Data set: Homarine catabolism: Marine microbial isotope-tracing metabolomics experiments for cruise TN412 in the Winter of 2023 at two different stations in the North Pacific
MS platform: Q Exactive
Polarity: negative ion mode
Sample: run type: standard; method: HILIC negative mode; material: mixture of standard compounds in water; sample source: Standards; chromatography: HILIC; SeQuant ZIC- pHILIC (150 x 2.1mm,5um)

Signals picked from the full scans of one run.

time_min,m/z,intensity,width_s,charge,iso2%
6.75,108.032,5.5e4,8,-,-
6.75,132.019,4.4e4,5,-,-
6.78,213.089,1.8e5,9,-,-
6.78,119.035,8.6e4,5,-,-
6.78,218.104,7.0e4,6,-,-
6.78,151.070,6.8e4,13,-,-
6.78,61.004,6.7e4,9,-,-
6.78,116.034,6.4e4,5,-,-
6.78,119.043,6.3e4,9,-,-
6.78,158.055,6.2e4,11,-,-
6.78,137.054,5.7e4,9,-,-
6.78,226.939,5.1e4,6,-,-
6.79,61.017,3.0e5,21,-,-
6.81,114.935,5.9e4,5,-,-
6.81,157.012,5.7e4,17,-,-
6.82,107.060,4.4e4,7,-,-
6.84,61.036,9.2e4,18,-,-
6.85,114.935,6.2e4,5,-,-
6.85,101.077,5.8e4,15,-,-
6.87,227.105,9.9e4,10,-,-
6.87,100.003,4.8e4,12,-,-
6.88,205.073,5.6e4,6,-,-
6.88,172.051,4.5e4,9,-,-
6.93,146.046,5.1e4,5,-,-
6.95,61.027,8.7e4,12,-,-
6.95,72.008,8.2e4,10,-,-
6.95,199.062,8.1e4,8,-,-
6.95,255.100,7.1e4,6,-,-
6.95,87.008,4.8e4,5,-,-
6.98,150.016,9.7e4,18,-,-
6.98,134.046,8.9e4,27,-,-
6.99,169.098,2.0e5,71,-,-
6.99,128.034,1.5e5,63,-,-
7.01,252.100,7.2e4,7,-,-
7.01,239.140,6.5e4,57,-,-
7.01,264.109,6.3e4,5,-,-
7.02,103.028,4.3e5,4,-,-
7.02,213.089,1.8e5,12,-,-
7.02,242.105,8.1e4,11,-,-
7.02,218.105,7.2e4,15,-,-
7.04,131.043,8.6e4,17,-,-
7.04,112.039,8.1e4,24,-,-
7.04,178.073,6.8e4,5,-,-
7.04,241.085,6.5e4,7,-,-
7.04,151.070,6.2e4,5,-,-
7.05,101.078,9.5e4,10,-,-
7.05,100.761,8.4e4,6,-,-
7.05,119.048,7.4e4,5,-,-
7.05,123.997,5.2e4,12,-,-
7.07,150.030,1.2e5,18,-,-
7.07,187.073,9.4e4,12,-,-
7.07,143.035,9.2e4,11,-,-
7.07,115.003,6.5e4,9,-,-
7.08,61.115,2.4e5,14,-,-
7.08,114.019,1.6e5,7,-,-
7.08,94.004,1.0e5,5,-,-
7.08,151.050,9.2e4,11,-,-
7.08,99.055,8.5e4,6,-,-
7.10,138.019,9.3e4,6,-,-
7.10,137.071,8.7e4,10,-,-
7.10,178.062,7.8e4,25,-,-
7.10,72.992,7.8e4,15,-,-
7.10,154.061,7.0e4,10,-,-
7.11,201.089,1.1e5,30,-,-
7.13,108.039,2.2e5,13,-,-
7.13,156.056,1.5e5,18,-,-
7.13,167.057,1.5e5,59,-,-
7.13,84.008,1.5e5,7,-,-
7.13,203.093,1.2e5,29,-,-
7.13,237.089,9.9e4,6,-,-
7.13,61.036,9.1e4,14,-,-
7.13,158.055,7.9e4,11,-,-
7.14,117.045,1.2e5,13,-,-
7.14,205.073,9.2e4,10,-,-
7.14,165.041,7.0e4,10,-,-
7.14,229.084,5.7e4,19,-,-
7.16,168.049,9.7e4,74,-,-
7.17,61.017,4.1e5,7,-,-
7.17,61.001,3.9e5,5,-,-
7.17,99.019,2.7e5,14,-,-
7.17,84.044,1.5e5,52,-,-
7.19,76.987,3.3e5,19,-,-
7.19,76.003,1.3e5,20,-,-
7.19,146.054,1.1e5,27,-,-
7.19,73.016,1.1e5,14,-,-
7.19,109.051,1.1e5,26,-,-
7.19,112.985,6.2e4,9,-,-
7.20,89.023,1.1e5,16,-,-
7.20,63.999,9.1e4,21,-,-
7.20,246.930,5.6e4,7,-,-
7.22,100.761,1.7e5,14,-,-
7.22,123.997,6.8e4,10,-,-
7.23,100.970,3.7e5,14,-,-
7.25,146.965,1.1e5,13,-,-
7.25,61.027,9.7e4,17,-,-
7.25,180.957,8.0e4,13,-,-
7.26,226.938,9.0e4,12,-,-
7.31,101.005,2.9e5,8,-,-
7.31,126.904,1.2e5,10,-,-
7.33,164.082,2.1e5,36,-,-
7.33,140.965,1.2e5,17,-,-
7.34,225.089,2.2e5,26,-,-
7.34,158.047,1.9e5,14,-,-
7.34,110.043,1.8e5,41,-,-
7.34,84.019,1.6e5,38,-,-
7.34,205.073,9.5e4,6,-,-
7.34,151.051,7.6e4,8,-,-
7.37,61.001,5.0e5,66,-,-
7.37,87.044,3.8e5,362,-,-
7.37,97.040,3.0e5,27,-,-
7.37,71.013,2.3e5,20,-,-
7.37,188.094,1.6e5,19,-,-
7.37,151.062,1.4e5,22,-,-
7.37,148.062,1.3e5,25,-,-
7.37,187.073,1.1e5,6,-,-
7.37,211.073,9.2e4,8,-,-
7.37,144.975,9.1e4,11,-,-
7.37,143.035,8.7e4,13,-,-
7.37,229.084,8.1e4,12,-,-
7.39,119.024,2.2e5,25,-,-
7.39,76.003,1.3e5,7,-,-
7.39,94.003,1.1e5,8,-,-
7.39,72.992,9.0e4,41,-,-
7.40,101.004,3.6e5,16,-,-
7.40,190.073,2.6e5,11,-,-
7.40,123.067,1.4e5,29,-,-
7.40,155.036,8.4e4,6,-,-
7.40,138.019,6.7e4,9,-,-
7.42,172.062,4.0e5,16,-,-
7.42,213.089,2.3e5,15,-,-
7.42,185.083,2.2e5,26,-,-
7.42,98.035,1.6e5,25,-,-
7.42,140.046,1.6e5,19,-,-
7.42,176.082,1.3e5,26,-,-
7.42,200.058,1.2e5,17,-,-
7.42,137.046,1.0e5,9,-,-
7.42,230.105,1.0e5,24,-,-
7.42,158.035,8.0e4,15,-,-
7.43,133.040,2.3e5,22,-,-
7.43,123.005,1.4e5,37,-,-
7.43,134.046,8.4e4,4,-,-
7.45,191.093,1.6e5,51,-,-
7.45,88.987,1.2e5,60,-,-
7.45,143.107,1.1e5,67,-,-
7.45,172.070,7.5e4,16,-,-
7.47,61.001,4.0e5,6,-,-
7.47,166.062,1.6e5,32,-,-
7.47,84.008,1.1e5,25,-,-
7.47,159.030,7.9e4,9,-,-
7.47,176.093,6.6e4,10,-,-
7.48,100.761,2.3e5,7,-,-
7.48,101.287,2.1e5,30,-,-
7.48,134.059,8.6e4,7,-,-
7.48,284.268,8.3e4,10,-,-
7.48,226.936,7.7e4,13,-,-
7.50,151.039,6.7e4,11,-,-
7.51,214.080,1.8e5,153,-,-
7.53,196.062,1.4e5,25,-,-
7.53,127.050,1.4e5,43,-,-
7.53,94.004,1.1e5,10,-,-
7.53,61.027,1.1e5,18,-,-
7.53,211.073,1.0e5,6,-,-
7.53,224.906,9.6e4,13,-,-
7.54,244.050,3.8e5,14,-,-
7.54,118.941,3.4e5,13,-,-
7.54,152.001,1.6e5,10,-,-
7.54,168.033,1.4e5,7,-,-
7.54,158.934,1.2e5,11,-,-
7.54,79.956,1.1e5,15,-,-
7.54,115.003,9.3e4,15,-,-
7.54,147.056,7.7e4,28,-,-
7.54,151.070,7.1e4,10,-,-
7.54,170.996,6.6e4,6,-,-
7.56,96.959,3.4e5,13,-,-
7.57,95.060,1.2e5,20,-,-
7.57,87.008,9.5e4,5,-,-
7.57,180.958,9.5e4,7,-,-
7.57,122.054,6.5e4,9,-,-
7.59,198.078,3.4e5,21,-,-
7.59,189.078,3.2e5,23,-,-
7.59,162.078,2.8e5,11,-,-
7.59,119.060,2.8e5,19,-,-
7.59,89.013,2.5e5,27,-,-
7.59,213.089,2.1e5,13,-,-
7.59,184.062,1.9e5,16,-,-
7.59,156.056,1.8e5,19,-,-
7.59,99.008,1.7e5,34,-,-
7.59,204.089,1.6e5,26,-,-
7.59,203.093,1.5e5,20,-,-
7.59,239.105,1.3e5,18,-,-
7.59,115.029,1.2e5,27,-,-
7.59,122.071,1.2e5,14,-,-
7.59,193.073,8.1e4,10,-,-
7.59,147.030,8.0e4,8,-,-
7.60,284.081,1.2e5,13,-,-
7.60,237.089,1.0e5,26,-,-
7.60,121.028,9.7e4,6,-,-
7.60,177.041,7.1e4,8,-,-
7.60,206.046,6.8e4,18,-,-
7.62,61.017,4.6e5,6,-,-
